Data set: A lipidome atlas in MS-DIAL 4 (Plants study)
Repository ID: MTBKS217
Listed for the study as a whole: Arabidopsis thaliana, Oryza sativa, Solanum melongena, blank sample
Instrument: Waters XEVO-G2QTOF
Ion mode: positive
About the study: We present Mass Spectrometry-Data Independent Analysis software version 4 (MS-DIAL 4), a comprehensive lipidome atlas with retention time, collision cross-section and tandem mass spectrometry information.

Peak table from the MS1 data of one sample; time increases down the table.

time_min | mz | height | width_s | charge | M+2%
10.46 | 183.143 | 3.2e2 | 2 | - | -
10.46 | 328.323 | 2.8e2 | 2 | - | -
10.47 | 965.845 | 8.3e2 | 7 | - | -
10.47 | 103.112 | 5.3e2 | 8 | - | -
10.47 | 485.428 | 3.6e2 | 1 | - | -
10.47 | 1002.960 | 3.5e2 | 3 | - | -
10.47 | 714.513 | 5.7e2 | 3 | 1 | -
10.47 | 338.343 | 4.3e2 | 3 | - | -
10.47 | 139.121 | 3.8e2 | 10 | - | -
10.47 | 838.811 | 3.3e2 | 2 | - | -
10.48 | 998.921 | 7.5e2 | 2 | - | -
10.48 | 449.335 | 7.0e2 | 2 | - | -
10.48 | 1053.966 | 3.1e2 | 2 | - | -
10.48 | 428.385 | 5.5e2 | 4 | - | -
10.48 | 125.112 | 4.1e2 | 2 | - | -
10.48 | 329.009 | 3.1e2 | 1 | - | -
10.48 | 785.787 | 1.1e3 | 1 | - | -
10.48 | 940.887 | 8.6e2 | 3 | - | -
10.48 | 1002.935 | 8.4e2 | 2 | - | -
10.48 | 852.825 | 8.0e2 | 1 | - | -
10.48 | 483.486 | 4.4e2 | 3 | - | -
10.48 | 1573.441 | 3.5e2 | 2 | - | -
10.49 | 188.959 | 1.5e3 | 32 | - | -
10.49 | 279.159 | 1.4e3 | 10 | - | -
10.49 | 913.829 | 6.3e2 | 2 | - | -
10.49 | 712.487 | 4.4e2 | 4 | - | -
10.49 | 713.487 | 4.1e2 | 4 | - | -
10.49 | 707.732 | 3.5e2 | 2 | - | -
10.49 | 1030.929 | 3.4e2 | 2 | - | -
10.49 | 853.850 | 2.8e2 | 2 | - | -
10.49 | 171.151 | 1.1e3 | 5 | - | -
10.49 | 1367.450 | 9.4e2 | 2 | - | -
10.49 | 688.481 | 4.4e2 | 2 | - | -
10.49 | 972.889 | 3.0e2 | 2 | 1 | -
10.50 | 675.698 | 1.2e3 | 6 | - | -
10.50 | 991.850 | 5.2e2 | 1 | - | -
10.50 | 103.116 | 4.1e2 | 5 | - | -
10.50 | 195.127 | 3.9e2 | 12 | - | -
10.50 | 193.145 | 3.6e2 | 3 | - | -
10.50 | 170.128 | 2.1e3 | 4 | - | -
10.50 | 149.932 | 1.3e3 | 18 | - | -
10.50 | 1028.942 | 8.2e2 | 9 | - | -
10.50 | 998.908 | 7.3e2 | 3 | - | -
10.50 | 167.034 | 6.4e2 | 4 | - | -
10.50 | 980.910 | 4.1e2 | 4 | - | -
10.51 | 111.093 | 1.1e3 | 5 | - | -
10.51 | 449.342 | 7.8e2 | 2 | - | -
10.51 | 719.744 | 6.1e2 | 2 | - | -
10.51 | 158.153 | 5.5e2 | 3 | - | -
10.51 | 102.090 | 5.5e2 | 3 | - | -
10.51 | 1369.429 | 3.6e2 | 3 | - | -
10.51 | 199.167 | 7.0e2 | 2 | - | -
10.51 | 676.717 | 5.1e2 | 2 | - | -
10.51 | 393.291 | 4.2e2 | 6 | - | -
10.51 | 107.968 | 3.0e2 | 2 | - | -
10.52 | 1013.927 | 2.3e3 | 5 | - | -
10.52 | 978.898 | 1.1e3 | 5 | - | -
10.52 | 734.767 | 9.3e2 | 6 | - | -
10.52 | 733.750 | 8.7e2 | 4 | - | -
10.52 | 851.825 | 4.8e2 | 2 | - | -
10.52 | 537.434 | 3.6e2 | 4 | - | -
10.52 | 720.756 | 3.3e2 | 4 | - | -
10.52 | 708.748 | 5.1e2 | 2 | - | -
10.52 | 1030.938 | 4.6e2 | 3 | - | -
10.52 | 966.853 | 4.2e2 | 5 | - | -
10.52 | 128.108 | 3.8e2 | 5 | - | -
10.52 | 1343.417 | 3.5e2 | 2 | - | -
10.52 | 139.129 | 3.2e2 | 2 | - | -
10.53 | 413.259 | 7.3e2 | 4 | - | -
10.53 | 649.676 | 5.9e2 | 2 | - | -
10.53 | 1027.917 | 5.1e2 | 5 | - | -
10.53 | 1315.370 | 4.5e2 | 2 | - | -
10.53 | 1028.983 | 3.0e2 | 3 | - | -
10.53 | 1027.943 | 9.8e2 | 3 | - | -
10.53 | 1001.905 | 6.1e2 | 1 | - | -
10.53 | 876.840 | 5.7e2 | 4 | - | -
10.53 | 195.122 | 5.5e2 | 6 | - | -
10.53 | 872.551 | 4.0e2 | 3 | - | -
10.53 | 695.730 | 3.4e2 | 4 | - | -
10.53 | 157.135 | 3.4e2 | 4 | - | -
10.54 | 392.287 | 2.5e3 | 60 | - | -
10.54 | 874.836 | 2.4e3 | 5 | - | -
10.54 | 279.159 | 1.1e3 | 19 | - | -
10.54 | 1342.410 | 8.7e2 | 2 | 1 | -
10.54 | 1367.418 | 7.2e2 | 3 | - | -
10.54 | 450.348 | 5.6e2 | 3 | - | -
10.54 | 1000.932 | 3.3e2 | 3 | - | -
10.54 | 205.089 | 2.7e2 | 6 | - | -
10.54 | 667.711 | 1.9e3 | 4 | - | -
10.54 | 707.739 | 6.8e2 | 3 | - | -
10.54 | 890.854 | 5.1e2 | 1 | - | -
10.54 | 444.402 | 4.8e2 | 1 | - | -
10.54 | 156.114 | 4.2e2 | 4 | - | -
10.54 | 241.204 | 3.7e2 | 4 | - | -
10.54 | 650.682 | 3.6e2 | 3 | - | -
10.55 | 871.573 | 2.0e3 | 5 | - | -
10.55 | 1014.917 | 1.0e3 | 3 | - | -
10.55 | 893.542 | 6.8e2 | 2 | - | -
10.55 | 929.873 | 5.9e2 | 1 | 1 | -
10.55 | 875.837 | 2.0e3 | 5 | - | -
10.55 | 125.106 | 6.6e2 | 2 | - | -
10.55 | 1315.400 | 6.3e2 | 2 | - | -
10.55 | 1019.902 | 3.6e2 | 3 | - | -
10.55 | 139.042 | 3.3e2 | 5 | - | -
10.55 | 209.082 | 3.2e2 | 1 | - | -
10.56 | 889.844 | 9.4e2 | 2 | - | -
10.56 | 338.341 | 8.4e2 | 2 | - | -
10.56 | 967.895 | 8.1e2 | 4 | - | -
10.56 | 976.854 | 5.0e2 | 2 | - | -
10.56 | 719.746 | 4.6e2 | 2 | - | -
10.56 | 714.511 | 4.3e2 | 3 | - | -
10.56 | 199.166 | 4.3e2 | 3 | - | -
10.56 | 758.568 | 4.3e2 | 5 | - | -
10.56 | 1001.952 | 3.9e2 | 4 | - | -
10.56 | 968.914 | 3.8e2 | 3 | - | -
10.56 | 963.882 | 3.8e2 | 3 | - | -
10.56 | 901.861 | 3.5e2 | 2 | 1 | -
10.56 | 667.721 | 1.5e3 | 3 | - | -
10.56 | 1018.937 | 9.5e2 | 2 | - | -
10.56 | 1002.925 | 9.1e2 | 3 | 1 | -
10.56 | 419.315 | 5.7e2 | 5 | - | -
10.56 | 676.705 | 4.7e2 | 2 | - | -
10.56 | 993.877 | 4.3e2 | 1 | - | -
10.56 | 716.521 | 3.9e2 | 2 | - | -
10.56 | 695.745 | 3.3e2 | 1 | - | -
10.56 | 237.175 | 2.9e2 | 3 | - | -
10.56 | 734.732 | 2.7e2 | 2 | - | -
10.57 | 872.566 | 4.9e2 | 2 | - | -
10.57 | 1057.945 | 4.8e2 | 2 | - | -
10.57 | 1028.931 | 9.3e2 | 4 | - | -
10.57 | 977.702 | 6.1e2 | 7 | 1 | -
10.57 | 708.740 | 5.4e2 | 3 | - | -
10.57 | 989.919 | 5.2e2 | 2 | - | -
10.57 | 195.126 | 4.6e2 | 3 | - | -
10.57 | 900.861 | 4.6e2 | 8 | - | -
10.57 | 874.850 | 1.9e3 | 3 | - | -
10.57 | 928.865 | 1.7e3 | 4 | - | -
10.57 | 1027.955 | 5.8e2 | 2 | - | -
10.58 | 688.485 | 5.0e2 | 3 | - | -
10.58 | 139.125 | 4.0e2 | 3 | - | -
10.58 | 198.156 | 3.1e2 | 1 | - | -
10.58 | 973.897 | 5.0e2 | 3 | - | -
10.58 | 891.790 | 4.0e2 | 3 | - | -
10.58 | 675.711 | 3.2e2 | 2 | - | -
10.58 | 419.322 | 3.0e2 | 10 | - | -
10.59 | 952.883 | 2.4e3 | 5 | - | -
10.59 | 929.889 | 9.2e2 | 6 | - | -
10.59 | 871.596 | 6.8e2 | 3 | - | -
10.59 | 991.882 | 3.9e2 | 5 | - | -
10.59 | 1029.930 | 3.0e2 | 4 | - | -
10.59 | 1015.909 | 2.9e2 | 2 | - | -
10.59 | 1018.910 | 1.3e3 | 4 | - | -
10.59 | 975.703 | 9.1e2 | 5 | - | -
10.59 | 1259.074 | 6.9e2 | 3 | - | -
10.59 | 167.036 | 5.1e2 | 16 | - | -
10.59 | 393.285 | 4.0e2 | 12 | - | -
10.59 | 401.214 | 3.0e2 | 10 | - | -
10.60 | 953.885 | 2.5e3 | 5 | 1 | -
10.60 | 190.959 | 1.1e3 | 14 | - | -
10.60 | 251.182 | 9.3e2 | 8 | - | -
10.60 | 976.888 | 4.1e2 | 10 | - | -
10.60 | 917.792 | 3.2e2 | 3 | - | -
10.61 | 129.104 | 1.2e3 | 66 | - | -
10.61 | 974.902 | 3.3e2 | 11 | - | -
10.63 | 1003.736 | 1.3e3 | 4 | 1 | -
10.63 | 920.820 | 1.0e3 | 6 | - | -
10.63 | 919.829 | 8.3e2 | 8 | - | -
10.63 | 619.607 | 8.3e2 | 7 | - | -
10.63 | 171.149 | 7.8e2 | 9 | - | -
10.63 | 942.894 | 7.8e2 | 7 | - | -
10.63 | 551.558 | 6.7e2 | 6 | - | -
10.63 | 929.854 | 5.2e2 | 3 | - | -
10.63 | 935.796 | 4.2e2 | 9 | - | -
10.63 | 970.899 | 4.2e2 | 10 | - | -
10.65 | 954.897 | 1.1e3 | 5 | - | -
10.65 | 943.892 | 8.9e2 | 6 | - | -
10.65 | 985.894 | 6.1e2 | 11 | - | -
10.65 | 199.170 | 4.6e2 | 8 | - | -
10.65 | 1006.741 | 4.3e2 | 7 | - | -
10.67 | 865.843 | 1.6e3 | 6 | - | -
10.67 | 171.153 | 9.7e2 | 10 | - | -
10.67 | 568.575 | 8.1e2 | 6 | - | -
10.67 | 712.494 | 4.2e2 | 8 | - | -
10.67 | 125.105 | 4.2e2 | 7 | - | -
10.67 | 1038.964 | 4.1e2 | 8 | - | -
10.67 | 128.110 | 4.0e2 | 9 | - | -
10.67 | 156.139 | 3.4e2 | 15 | - | -
10.67 | 938.875 | 2.8e2 | 7 | - | -
10.69 | 983.857 | 2.6e3 | 6 | - | -
10.69 | 1006.929 | 1.6e3 | 7 | 1 | 23
10.69 | 1035.925 | 7.3e2 | 6 | - | -
10.69 | 893.876 | 4.7e2 | 8 | - | -
10.69 | 139.122 | 4.0e2 | 12 | - | -
10.69 | 1050.937 | 3.8e2 | 7 | - | -
10.69 | 187.126 | 3.7e2 | 15 | - | -
10.69 | 1071.804 | 3.6e2 | 6 | - | -
10.71 | 1067.768 | 2.6e3 | 7 | 1 | -
10.71 | 718.743 | 1.7e3 | 9 | 1 | 20
10.71 | 891.863 | 1.2e3 | 9 | - | -
10.71 | 892.854 | 1.1e3 | 6 | - | -
10.71 | 992.908 | 1.0e3 | 9 | - | -
10.71 | 872.582 | 7.8e2 | 10 | - | -
10.71 | 999.835 | 7.3e2 | 7 | 1 | -
10.71 | 167.033 | 5.6e2 | 12 | - | -
10.71 | 1038.945 | 4.2e2 | 10 | - | -
10.71 | 1052.938 | 4.0e2 | 7 | - | -
10.71 | 891.892 | 3.1e2 | 8 | - | -
10.73 | 1094.981 | 1.2e3 | 7 | - | -
10.73 | 892.889 | 4.8e2 | 8 | - | -
10.73 | 980.787 | 3.7e2 | 7 | - | -
10.73 | 921.866 | 3.2e2 | 4 | - | -
10.74 | 1013.923 | 9.9e2 | 9 | 1 | -
10.74 | 1035.954 | 6.8e2 | 2 | - | -
10.74 | 151.095 | 6.1e2 | 13 | - | -
10.74 | 712.486 | 3.9e2 | 9 | - | -
10.74 | 413.272 | 3.4e2 | 11 | - | -
10.74 | 428.369 | 3.3e2 | 7 | - | -
10.75 | 1053.944 | 4.5e2 | 6 | - | -
10.75 | 967.867 | 4.2e2 | 5 | - | -
10.75 | 974.915 | 3.8e2 | 5 | - | -
10.75 | 139.043 | 3.5e2 | 5 | - | -
10.75 | 444.404 | 3.0e2 | 12 | - | -
10.76 | 149.934 | 1.3e3 | 12 | - | -
10.76 | 251.188 | 9.6e2 | 16 | - | -
10.76 | 449.339 | 8.2e2 | 16 | - | -
10.76 | 207.161 | 3.3e2 | 4 | - | -
10.76 | 504.317 | 3.0e2 | 3 | - | -
10.77 | 125.110 | 6.3e2 | 11 | - | -
10.77 | 1007.920 | 5.2e2 | 3 | - | -
10.77 | 968.886 | 4.7e2 | 6 | - | -
10.77 | 758.566 | 3.8e2 | 2 | - | -
10.77 | 975.901 | 3.0e2 | 3 | - | -
10.78 | 966.902 | 6.1e2 | 6 | - | -
10.78 | 478.351 | 4.1e2 | 4 | - | -
10.78 | 399.353 | 2.9e2 | 3 | - | -
10.79 | 966.888 | 5.8e2 | 3 | - | -
10.79 | 882.883 | 5.2e2 | 2 | - | -
10.79 | 536.429 | 4.8e2 | 2 | - | -
10.79 | 125.106 | 4.2e2 | 5 | - | -
10.79 | 420.322 | 3.7e2 | 4 | - | -
10.79 | 876.848 | 2.0e3 | 5 | 1 | 28
10.79 | 171.148 | 1.2e3 | 5 | - | -
10.79 | 419.313 | 8.4e2 | 5 | - | -
10.79 | 1026.911 | 3.1e2 | 4 | - | -
10.80 | 111.093 | 1.1e3 | 8 | - | -
10.80 | 990.910 | 5.8e2 | 3 | - | -
10.80 | 1067.748 | 4.7e2 | 1 | - | -
10.80 | 485.437 | 3.7e2 | 6 | - | -
10.80 | 156.112 | 3.2e2 | 7 | - | -
10.80 | 859.883 | 2.8e2 | 2 | - | -
10.80 | 745.758 | 4.9e2 | 2 | - | -
10.80 | 990.953 | 3.9e2 | 2 | - | -
10.80 | 157.132 | 3.8e2 | 3 | - | -
10.81 | 1005.912 | 9.4e2 | 2 | 1 | -
10.81 | 881.847 | 7.7e2 | 2 | - | -
10.81 | 449.331 | 6.4e2 | 6 | - | -
10.81 | 393.285 | 4.2e2 | 2 | - | -
10.81 | 127.115 | 3.6e2 | 4 | - | -
10.81 | 688.489 | 3.5e2 | 4 | - | -
10.81 | 171.137 | 3.4e2 | 7 | - | -
10.81 | 142.121 | 3.0e2 | 4 | - | -
10.81 | 877.860 | 1.0e3 | 3 | - | -
10.81 | 536.438 | 8.0e2 | 6 | - | -
10.81 | 1004.923 | 6.3e2 | 5 | - | -
10.81 | 881.863 | 6.0e2 | 2 | - | -
10.81 | 428.383 | 5.4e2 | 8 | - | -
10.81 | 436.346 | 3.1e2 | 4 | - | -
10.82 | 871.574 | 1.3e3 | 11 | - | -
10.82 | 917.865 | 6.2e2 | 2 | - | -
10.82 | 195.124 | 5.8e2 | 5 | - | -
10.82 | 712.502 | 5.1e2 | 2 | - | -
10.82 | 991.906 | 4.5e2 | 6 | - | -
10.82 | 1067.050 | 3.6e2 | 3 | - | -
10.82 | 207.159 | 3.2e2 | 2 | - | -
10.82 | 882.888 | 3.0e2 | 3 | - | -
10.82 | 279.160 | 1.1e3 | 7 | - | -
10.82 | 338.339 | 7.1e2 | 3 | - | -
10.82 | 151.096 | 6.0e2 | 3 | - | -
10.82 | 139.123 | 4.4e2 | 1 | - | -
10.82 | 965.913 | 3.6e2 | 7 | 1 | -
10.82 | 237.172 | 3.0e2 | 2 | - | -
10.82 | 1209.063 | 2.9e2 | 5 | - | -
10.83 | 745.768 | 7.8e2 | 2 | 1 | 35
10.83 | 1005.931 | 4.4e2 | 2 | - | -
10.83 | 866.851 | 7.0e2 | 6 | - | -
10.83 | 1067.024 | 6.0e2 | 5 | - | -
10.83 | 103.114 | 5.4e2 | 5 | - | -
10.83 | 990.922 | 5.6e2 | 4 | - | -
10.83 | 128.108 | 5.1e2 | 3 | - | -
10.83 | 1006.953 | 3.7e2 | 2 | - | -
10.83 | 874.830 | 3.3e2 | 4 | - | -
10.83 | 721.756 | 2.8e2 | 3 | - | -
10.84 | 149.935 | 1.2e3 | 4 | - | -
10.84 | 965.932 | 4.2e2 | 1 | - | -
10.84 | 770.769 | 3.4e2 | 4 | - | -
10.84 | 919.824 | 3.3e2 | 3 | - | -
10.84 | 1127.056 | 1.8e3 | 6 | 1 | 32
10.84 | 744.752 | 1.2e3 | 5 | - | -
10.84 | 872.572 | 1.1e3 | 1 | 1 | -
10.84 | 980.928 | 6.4e2 | 1 | - | -
10.84 | 450.359 | 5.8e2 | 4 | - | -
10.84 | 1000.935 | 3.6e2 | 4 | - | -
10.84 | 967.890 | 3.5e2 | 1 | - | -
10.84 | 771.776 | 3.3e2 | 2 | - | -
10.84 | 822.810 | 3.1e2 | 5 | - | -
10.84 | 1017.957 | 3.0e2 | 4 | - | -
10.85 | 864.852 | 2.3e3 | 4 | - | -
10.85 | 956.891 | 7.0e2 | 2 | 1 | -
10.85 | 758.571 | 4.6e2 | 2 | - | -
10.85 | 1001.938 | 4.3e2 | 3 | - | -
10.85 | 720.756 | 3.9e2 | 3 | - | -
10.85 | 963.903 | 3.7e2 | 3 | - | -
10.85 | 102.090 | 3.4e2 | 2 | - | -
10.85 | 982.915 | 1.3e3 | 2 | - | -
10.85 | 983.940 | 6.3e2 | 2 | - | -
10.85 | 371.315 | 5.3e2 | 3 | - | -
10.85 | 1216.928 | 3.4e2 | 3 | 1 | -
10.85 | 919.844 | 3.0e2 | 4 | - | -
10.86 | 199.169 | 7.5e2 | 5 | - | -
10.86 | 139.049 | 5.0e2 | 6 | - | -
10.86 | 164.918 | 3.6e2 | 2 | - | -
10.86 | 139.126 | 3.6e2 | 1 | - | -
10.86 | 905.873 | 3.4e2 | 4 | - | -
10.86 | 1209.047 | 3.3e2 | 3 | - | -
10.87 | 1057.968 | 3.8e2 | 6 | - | -
10.87 | 957.929 | 3.4e2 | 5 | - | -
10.87 | 1216.953 | 3.2e2 | 5 | - | -
10.88 | 865.857 | 1.2e3 | 6 | - | -
10.88 | 872.582 | 6.6e2 | 4 | - | -
10.88 | 1029.753 | 6.2e2 | 6 | - | -
10.89 | 915.875 | 2.7e3 | 5 | - | -
10.89 | 981.909 | 2.4e3 | 6 | - | -
10.89 | 1031.751 | 7.6e2 | 7 | - | -
10.89 | 1029.771 | 5.4e2 | 7 | 1 | -
10.89 | 167.035 | 5.4e2 | 8 | - | -
10.89 | 968.892 | 5.3e2 | 4 | - | -
10.89 | 1004.947 | 3.6e2 | 4 | - | -
10.89 | 825.809 | 2.7e2 | 5 | - | -
10.89 | 1014.946 | 9.5e2 | 4 | - | -
10.89 | 1032.763 | 8.0e2 | 5 | - | -
10.89 | 968.915 | 5.3e2 | 4 | 1 | -
10.89 | 125.108 | 5.1e2 | 5 | - | -
10.89 | 103.113 | 5.0e2 | 17 | - | -
10.91 | 962.905 | 1.2e3 | 6 | 1 | -
10.91 | 891.872 | 1.1e3 | 2 | - | -
10.91 | 338.339 | 7.3e2 | 7 | - | -
10.91 | 945.844 | 6.1e2 | 6 | - | -
10.91 | 1030.962 | 5.8e2 | 8 | - | -
10.91 | 712.495 | 3.6e2 | 8 | - | -
10.91 | 1217.956 | 3.3e2 | 3 | - | -
10.92 | 413.269 | 6.1e2 | 13 | - | -
10.92 | 198.161 | 4.2e2 | 6 | - | -
10.92 | 139.126 | 3.7e2 | 2 | - | -
10.92 | 537.428 | 2.9e2 | 5 | - | -
10.92 | 690.505 | 8.3e2 | 2 | - | -
10.92 | 1029.736 | 6.6e2 | 2 | - | -
10.92 | 450.361 | 5.7e2 | 3 | - | -
10.92 | 1030.754 | 4.7e2 | 5 | - | -
10.92 | 714.513 | 4.3e2 | 4 | - | -
10.92 | 1026.984 | 2.8e2 | 9 | - | -
10.93 | 1016.946 | 1.3e3 | 5 | - | -
10.93 | 1018.929 | 5.4e2 | 2 | - | -
10.93 | 436.343 | 5.2e2 | 3 | - | -
10.93 | 1057.949 | 2.9e2 | 5 | - | -
10.93 | 824.800 | 7.5e2 | 6 | - | -
10.93 | 195.126 | 5.2e2 | 4 | - | -
10.93 | 1129.083 | 3.3e2 | 3 | - | -
10.93 | 1056.961 | 3.3e2 | 6 | - | -
10.93 | 1043.945 | 3.0e2 | 4 | - | -
10.94 | 121.123 | 1.3e3 | 53 | - | -
10.94 | 1128.049 | 7.2e2 | 4 | - | -
10.94 | 891.890 | 6.4e2 | 4 | - | -
10.94 | 428.378 | 3.3e2 | 6 | - | -
10.94 | 418.248 | 3.2e2 | 5 | - | -
10.94 | 988.924 | 2.3e3 | 15 | 1 | -
10.94 | 227.195 | 4.5e2 | 4 | - | -
10.94 | 1262.095 | 4.1e2 | 5 | - | -
10.94 | 995.937 | 2.8e2 | 2 | - | -
10.95 | 890.871 | 8.8e2 | 4 | - | -
10.95 | 891.861 | 6.7e2 | 2 | - | -
10.95 | 1017.944 | 6.0e2 | 7 | - | -
10.95 | 978.868 | 5.1e2 | 3 | - | -
10.95 | 893.559 | 4.9e2 | 2 | - | -
10.95 | 823.784 | 3.6e2 | 6 | - | -
10.95 | 536.432 | 1.2e3 | 3 | - | -
10.95 | 893.533 | 8.7e2 | 3 | - | -
10.95 | 894.547 | 6.0e2 | 4 | - | -
10.95 | 371.316 | 5.1e2 | 4 | - | -
10.95 | 450.351 | 4.6e2 | 2 | - | -
10.95 | 199.173 | 4.3e2 | 8 | - | -
10.95 | 839.811 | 4.3e2 | 4 | - | -
10.95 | 1017.924 | 4.2e2 | 2 | - | -
10.95 | 873.584 | 4.1e2 | 2 | - | -
10.95 | 169.135 | 3.1e2 | 7 | - | -
10.96 | 149.027 | 1.0e3 | 5 | - | -
10.96 | 838.830 | 6.6e2 | 2 | - | -
10.96 | 187.127 | 3.5e2 | 3 | - | -
10.96 | 1005.937 | 3.1e2 | 3 | - | -
10.96 | 188.960 | 1.2e3 | 6 | - | -
10.96 | 228.195 | 6.0e2 | 3 | - | -
